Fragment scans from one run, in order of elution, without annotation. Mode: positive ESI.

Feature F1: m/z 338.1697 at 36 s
strong (>30%): 84.043 130.049 148.058 86.095 102.053 157.105 286.150 258.158 129.104
medium (5-30%): 130.084 259.090 241.078 110.071 241.129

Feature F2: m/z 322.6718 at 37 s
strong (>30%): 143.118 86.094 86.058
medium (5-30%): 116.068 175.118 171.111 171.072 112.086 287.133 158.093 282.097 159.076 87.097 238.116

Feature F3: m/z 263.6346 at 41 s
strong (>30%): 110.070 84.043 227.113
medium (5-30%): 86.095 102.052 199.111 169.061 143.114 141.066 166.060 113.069 251.147 228.116
weak (<5%): 111.073

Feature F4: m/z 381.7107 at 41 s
strong (>30%): 136.075
medium (5-30%): 129.101 215.138 181.096 240.136 239.147 84.043 119.049 252.064 84.080 380.192 137.077 292.124 147.073

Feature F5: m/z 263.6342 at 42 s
strong (>30%): 84.043 110.070 227.113
medium (5-30%): 86.095 199.114 141.066 102.053 169.061 251.146 210.105 143.117 113.069 90.053 85.045

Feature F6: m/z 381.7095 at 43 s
strong (>30%): 252.069 136.073 162.073 181.095 86.094 129.100 215.138
medium (5-30%): 119.048 166.087 188.053 192.048 358.712 240.141 110.069

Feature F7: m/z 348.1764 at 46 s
strong (>30%): 110.070 244.128
medium (5-30%): 147.072 86.094 132.097 189.084 122.026 247.135 252.116 339.138 326.677 114.065 152.993 258.171

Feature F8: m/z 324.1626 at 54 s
strong (>30%): 210.088 272.136 292.165 269.162 229.156
medium (5-30%): 183.148 201.084 112.083 164.090 301.165 273.136 178.088 157.107 86.094

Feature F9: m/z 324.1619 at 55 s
strong (>30%): 210.090 272.136 292.163
medium (5-30%): 229.155 183.149 269.160 112.085 164.092 200.151 201.086 195.077 301.164 141.101 178.084

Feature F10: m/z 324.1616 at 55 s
strong (>30%): 210.088 272.135 292.162
medium (5-30%): 301.160 269.163 164.090 229.151 183.152 201.085 200.150 86.095 178.093 211.091 195.084

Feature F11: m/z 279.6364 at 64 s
strong (>30%): 136.075 197.102 165.050
medium (5-30%): 86.096 202.112 257.133 182.079 166.061 198.122 212.173 271.153 121.076 134.062 91.052

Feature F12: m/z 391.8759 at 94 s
strong (>30%): 197.128 84.078
medium (5-30%): 217.117 86.095 169.130 317.076 294.144 345.077 220.114 129.103 195.115 198.127 102.054 284.080

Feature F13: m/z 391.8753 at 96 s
strong (>30%): 197.132 86.095 84.080
medium (5-30%): 129.101 217.115 357.203 84.043 243.106 132.077 209.097 228.188 335.691 231.099 340.666

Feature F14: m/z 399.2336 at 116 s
strong (>30%): 399.234
medium (5-30%): 209.091 286.154 181.101 311.812 86.098 341.179 301.154 393.876 300.002
weak (<5%): 225.170 172.078 200.102 397.161

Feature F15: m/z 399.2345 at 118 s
strong (>30%): 399.237
medium (5-30%): 175.118 187.105 379.137 86.094 286.153 174.940 199.026 251.117 159.092 206.125 235.096 309.024 372.144

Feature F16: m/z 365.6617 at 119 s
strong (>30%): 136.074
medium (5-30%): 303.061 285.140 86.093 231.067 84.079 145.075 119.047 91.048 120.045 353.426 182.085 345.129 84.045

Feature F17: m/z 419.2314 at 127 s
strong (>30%): 187.105 86.095 146.027 197.103 245.094 155.084
medium (5-30%): 127.087 384.196 417.672 86.063 143.082 273.089 410.220 136.064

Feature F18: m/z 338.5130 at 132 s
strong (>30%): 110.070 244.164 84.079 129.101
medium (5-30%): 147.112 226.127 240.124 266.162 120.080 312.153 245.168 184.106 130.085 104.052

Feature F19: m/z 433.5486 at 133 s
strong (>30%): 388.166 110.070 217.118 86.094
medium (5-30%): 388.670 127.086 285.100 84.043 221.100 296.164 319.830 356.172 155.084 314.170

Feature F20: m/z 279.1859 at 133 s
strong (>30%): 116.068 86.096 129.100 84.079
medium (5-30%): 230.147 256.165 84.043 208.159 212.138 117.072 157.097 110.072 156.075 231.153

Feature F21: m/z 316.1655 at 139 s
strong (>30%): 272.135 229.155
medium (5-30%): 104.051 188.093 200.150 86.095 273.136 183.123 112.086 202.091 255.107 227.111 213.088 120.078

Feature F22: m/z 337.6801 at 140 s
strong (>30%): 244.129 143.118
medium (5-30%): 130.048 233.128 147.075 136.075 261.121 171.113 227.102 84.043 144.121 245.128 268.165
weak (<5%): 86.059

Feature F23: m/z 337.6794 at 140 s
strong (>30%): 244.129 143.117
medium (5-30%): 233.128 171.112 261.123 147.075 130.049 245.133 227.103 136.076 84.044 144.121
weak (<5%): 268.166 246.138

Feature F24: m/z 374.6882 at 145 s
strong (>30%): 244.165 167.080 233.095 185.091
medium (5-30%): 217.133 147.112 84.080 245.145 104.052 130.085 84.043 102.053 215.084 120.079

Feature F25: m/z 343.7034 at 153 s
strong (>30%): 229.154 214.130 169.108 142.097
medium (5-30%): 186.134 112.086 127.086 156.094 155.082 197.102 311.182 120.079 217.133 230.157

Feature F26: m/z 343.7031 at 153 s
strong (>30%): 229.154 214.130 142.097
medium (5-30%): 156.095 169.108 186.134 230.158 112.086 197.103 311.182 120.079 127.086 157.108 155.080

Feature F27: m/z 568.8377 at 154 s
strong (>30%): 230.113
medium (5-30%): 226.118 231.116 129.101 213.087 339.202 468.246 86.094 198.123
weak (<5%): 115.086 84.080 133.061 197.129 329.181

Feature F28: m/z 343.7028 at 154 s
strong (>30%): 229.154
medium (5-30%): 214.130 142.097 156.095 169.108 230.158 186.135 112.086 311.182 197.103 120.079 127.086 157.106 217.131

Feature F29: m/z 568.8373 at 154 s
strong (>30%): 230.113
medium (5-30%): 226.118 129.100 231.114 198.123 213.087 86.094 339.202 468.245 133.060 115.085
weak (<5%): 227.121 84.081 197.127

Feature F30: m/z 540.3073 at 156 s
strong (>30%): 215.139 200.138
medium (5-30%): 86.095 228.134 183.148 155.117 216.141 141.101 417.738 308.195 316.186 183.110 211.144 537.296

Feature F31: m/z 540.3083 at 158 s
strong (>30%): 215.138 200.139 86.095
medium (5-30%): 183.149 228.132 155.117 216.142 141.102 211.144 417.739 183.114 316.188 201.141 409.249

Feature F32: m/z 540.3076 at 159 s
strong (>30%): 215.138 200.139 86.095
medium (5-30%): 228.133 537.301 183.148 120.078 316.186 417.739 211.145 308.200 155.116 216.141 201.127

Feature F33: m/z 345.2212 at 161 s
strong (>30%): 251.150 110.070 229.153 116.069 223.155 178.134
medium (5-30%): 86.095 217.148 166.062 252.159 234.127 221.104 120.078 255.174

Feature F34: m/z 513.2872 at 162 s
strong (>30%): 245.113 171.149
medium (5-30%): 120.080 217.133 199.143 342.182 246.117 455.265 195.113 84.043 126.053 472.292 167.117 227.103

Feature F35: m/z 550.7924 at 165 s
strong (>30%): 230.113
medium (5-30%): 136.075 365.217 235.145 231.112 155.081 337.224 183.149 245.128 217.133 213.087 263.140 252.134 120.080

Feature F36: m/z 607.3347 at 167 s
strong (>30%): 230.113
medium (5-30%): 136.074 155.079 231.116 365.219 185.164 217.133 183.147 86.095 337.224 213.159 213.087 120.080 133.060

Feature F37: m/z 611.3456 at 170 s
strong (>30%): 245.113
medium (5-30%): 197.126 169.133 296.195 86.095 583.319 120.079 395.264 425.262 246.116 342.181 295.189 84.042 217.129

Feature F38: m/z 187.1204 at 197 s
strong (>30%): 187.122
medium (5-30%): 161.067 104.029 77.003 88.069 165.073 173.106 181.950 173.079 145.051 156.067 178.032 141.037 144.047

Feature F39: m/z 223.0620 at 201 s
strong (>30%): 209.010 223.065 210.001 123.047 187.028 114.072 165.074 149.012 183.010 151.021 167.046 170.960 207.034
medium (5-30%): 135.118

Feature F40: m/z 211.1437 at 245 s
strong (>30%): 211.145
medium (5-30%): 86.093 154.071 123.069 123.100 149.013 194.195
weak (<5%): 138.133 130.001 162.011 183.007 169.097 155.151

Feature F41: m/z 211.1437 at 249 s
strong (>30%): 211.146
medium (5-30%): 86.097 98.045
weak (<5%): 138.125 183.143 83.038 114.090 154.072 156.090 193.066 166.096 188.925 154.052 115.088

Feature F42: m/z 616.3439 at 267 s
strong (>30%): 286.071
medium (5-30%): 287.076 313.272 225.014 243.025 268.059 616.338
weak (<5%): 142.023 291.016 252.030 403.041 109.027 268.094 314.280

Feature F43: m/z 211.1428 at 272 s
strong (>30%): 211.145 86.100
medium (5-30%): 138.131 151.041 139.130 155.975 155.157 185.098 195.083 153.056
weak (<5%): 114.092 183.151

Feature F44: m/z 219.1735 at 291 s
strong (>30%): 219.173
medium (5-30%): 112.020 120.082 131.090 163.118 133.100 124.004 177.005 167.023 203.108
weak (<5%): 196.001 195.921 194.976

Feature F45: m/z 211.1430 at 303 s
strong (>30%): 211.142
medium (5-30%): 86.098 98.054
weak (<5%): 167.061 165.137 193.078 183.152 149.011 129.981 155.078 176.971 170.949 138.120

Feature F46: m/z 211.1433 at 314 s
strong (>30%): 211.141
medium (5-30%): 86.092 183.154 153.057 110.060 129.946 84.959 167.006 185.063 155.150 202.953
weak (<5%): 114.092 204.997 154.067

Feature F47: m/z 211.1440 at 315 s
strong (>30%): 211.146
medium (5-30%): 86.094 154.067 98.059 183.154 84.958 177.998 141.070 84.012 146.992
weak (<5%): 184.153 204.964 115.094 151.111

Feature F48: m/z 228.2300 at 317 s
strong (>30%): 228.231
medium (5-30%): 167.020 183.016 151.985 181.194 183.110 196.045 154.159 134.959 181.101

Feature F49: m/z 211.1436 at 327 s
strong (>30%): 211.141
medium (5-30%): 98.062 154.069 110.044 114.102 184.139 185.168 209.033 137.080 182.002 138.124 166.097
weak (<5%): 195.114 153.050

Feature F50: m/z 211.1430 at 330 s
strong (>30%): 211.142
medium (5-30%): 86.096 154.061 183.151 98.058 114.090 122.995 133.982 99.061 133.072 168.144 148.986 155.078 188.992

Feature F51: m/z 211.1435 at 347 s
strong (>30%): 211.141
medium (5-30%): 86.094 183.150 189.084 87.093 177.021 98.061 86.071 184.140 109.074 155.160 194.124 141.049 147.942

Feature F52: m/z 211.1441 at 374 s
strong (>30%): 211.146
medium (5-30%): 183.150 86.092 138.123 208.054 176.962
weak (<5%): 126.047 137.093 98.066 119.029 190.005

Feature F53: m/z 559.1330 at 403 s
strong (>30%): 559.134
medium (5-30%): 83.053 301.055 301.212 209.005 225.043 357.062
weak (<5%): 286.020 475.126 373.113 374.098 224.066 230.018 242.934

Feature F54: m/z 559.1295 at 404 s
strong (>30%): 559.134
medium (5-30%): 225.046 226.041 499.352 267.911 374.122 250.832 301.212 285.012 254.901 192.977 128.972 368.089 198.997

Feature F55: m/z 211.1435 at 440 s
strong (>30%): 211.141
medium (5-30%): 86.094 155.076 136.115 80.944 98.059 195.092
weak (<5%): 155.157 87.097

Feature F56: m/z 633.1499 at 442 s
strong (>30%): 633.151
medium (5-30%): 372.107 299.070 300.059 447.112 357.063
weak (<5%): 304.021 162.009 225.046 227.036 288.933 356.045 388.096 294.845

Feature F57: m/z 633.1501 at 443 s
strong (>30%): 633.147
medium (5-30%): 283.059 371.102 207.161 297.087 447.122
weak (<5%): 223.070 301.060 435.274 372.219 228.048 190.999 373.091 424.892

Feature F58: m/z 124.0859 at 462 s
strong (>30%): 124.085
medium (5-30%): 106.068 115.964

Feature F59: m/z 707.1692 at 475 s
strong (>30%): 707.167
medium (5-30%): 372.106 80.948 371.098 223.066
weak (<5%): 373.106 168.057 355.076 285.019 297.084 429.091 299.066 357.058 301.057

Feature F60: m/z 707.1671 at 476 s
strong (>30%): 707.170
medium (5-30%): 356.079
weak (<5%): 300.063 355.070 224.058 225.060 159.027 357.076 431.098 705.515 373.081 433.075 447.704 704.838

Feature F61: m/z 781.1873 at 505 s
strong (>30%): 781.188
medium (5-30%): 299.064 372.105 355.070 285.012 360.024 297.081 371.101
weak (<5%): 356.076 361.028 190.902 207.032 301.063 430.082

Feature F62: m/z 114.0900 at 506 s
strong (>30%): 114.089
medium (5-30%): 89.999 92.945 100.002 108.012 111.012
weak (<5%): 74.931

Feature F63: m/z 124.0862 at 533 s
strong (>30%): 124.085
weak (<5%): 116.974

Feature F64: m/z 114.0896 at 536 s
strong (>30%): 114.091
medium (5-30%): 99.003 79.060 97.056
weak (<5%): 92.948

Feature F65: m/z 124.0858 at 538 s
strong (>30%): 124.085
medium (5-30%): 106.075
weak (<5%): 107.061

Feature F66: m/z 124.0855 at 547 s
strong (>30%): 124.086
weak (<5%): 84.047 80.057

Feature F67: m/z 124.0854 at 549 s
strong (>30%): 124.085
medium (5-30%): 78.031 108.044

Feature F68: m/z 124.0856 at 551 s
strong (>30%): 124.084
medium (5-30%): 83.058

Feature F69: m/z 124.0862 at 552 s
strong (>30%): 124.087
weak (<5%): 84.041

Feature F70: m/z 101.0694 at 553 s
strong (>30%): 101.068
medium (5-30%): 98.008

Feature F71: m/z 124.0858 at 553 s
strong (>30%): 124.085
weak (<5%): 83.060

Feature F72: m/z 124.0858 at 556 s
strong (>30%): 124.086
medium (5-30%): 107.063

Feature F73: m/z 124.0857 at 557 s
strong (>30%): 124.087
medium (5-30%): 83.059
weak (<5%): 106.066 115.964 107.059

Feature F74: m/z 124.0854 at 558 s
strong (>30%): 124.087
medium (5-30%): 83.059
weak (<5%): 112.036

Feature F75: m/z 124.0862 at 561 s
strong (>30%): 124.085
medium (5-30%): 83.060

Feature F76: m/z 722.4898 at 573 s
strong (>30%): 685.434 495.267 686.438
medium (5-30%): 663.453 327.079 383.142 439.202 664.455 496.272 607.390 551.324 608.392 251.046 687.438

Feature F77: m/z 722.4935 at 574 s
strong (>30%): 685.435 663.453 686.438
medium (5-30%): 495.263 439.203 664.451 327.075 607.389 551.326 496.269 383.138 251.048 440.204
weak (<5%): 687.435

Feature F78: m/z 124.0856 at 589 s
strong (>30%): 124.085
weak (<5%): 83.057 105.066

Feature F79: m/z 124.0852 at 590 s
strong (>30%): 124.086
weak (<5%): 83.051

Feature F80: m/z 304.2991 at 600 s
strong (>30%): 91.053 304.296
medium (5-30%): 302.304 212.230 111.116 109.061 82.943 258.279 213.239 212.200 302.161

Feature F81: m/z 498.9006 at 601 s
strong (>30%): 226.949 90.974 158.962
medium (5-30%): 495.572 294.948 137.088 208.895 296.858 356.063 441.415 446.090 299.826 266.176 484.197

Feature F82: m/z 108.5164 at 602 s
strong (>30%): 97.010 96.008 106.015 88.002 87.001 100.013
medium (5-30%): 98.011 91.129

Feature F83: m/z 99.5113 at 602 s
strong (>30%): 97.008 88.003
medium (5-30%): 98.005 89.001 78.997
weak (<5%): 92.943 74.936 97.117 96.007

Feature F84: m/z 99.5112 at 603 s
strong (>30%): 97.008 88.004
medium (5-30%): 96.007 87.002 98.007 88.020 92.948
weak (<5%): 89.000 74.937 78.998

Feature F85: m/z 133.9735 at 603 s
strong (>30%): 133.974 115.963 74.936 92.946
medium (5-30%): 84.958 101.010 120.961 118.964 102.968 98.006 117.974 119.018 76.934 110.014

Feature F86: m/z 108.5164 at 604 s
strong (>30%): 96.008 87.003
medium (5-30%): 105.013 98.009 86.005 97.008
weak (<5%): 95.010 77.997 106.013

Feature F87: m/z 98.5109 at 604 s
strong (>30%): 87.003 96.008 97.008
medium (5-30%): 88.004 90.945 77.999
weak (<5%): 95.010 89.008 82.998 88.021 78.995 95.985 95.955 81.933

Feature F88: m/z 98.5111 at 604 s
strong (>30%): 96.008 87.003
medium (5-30%): 97.009 88.005
weak (<5%): 77.998 95.013 86.006 82.995 90.947 87.081

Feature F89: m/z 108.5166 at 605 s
strong (>30%): 87.003 96.008
medium (5-30%): 86.006 105.013 77.997 90.946
weak (<5%): 99.946

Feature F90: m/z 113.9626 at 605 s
strong (>30%): 90.946 113.962
medium (5-30%): 108.957 100.942
weak (<5%): 74.935 102.009 100.005

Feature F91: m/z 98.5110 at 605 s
strong (>30%): 96.008 87.003
medium (5-30%): 88.004 77.997
weak (<5%): 95.011 97.011 90.947

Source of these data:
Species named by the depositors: Homo sapiens
Instrument: maXis
Extract: SPE, 100% methanol elution
Setting: anaerobic
Material: culture supernatant
Medium: reinforced clostridial medium
Method: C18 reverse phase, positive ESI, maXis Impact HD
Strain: Clostridiales bacterium Strain 3 1 39B/D5
Title: HMP cultures full set
Accession: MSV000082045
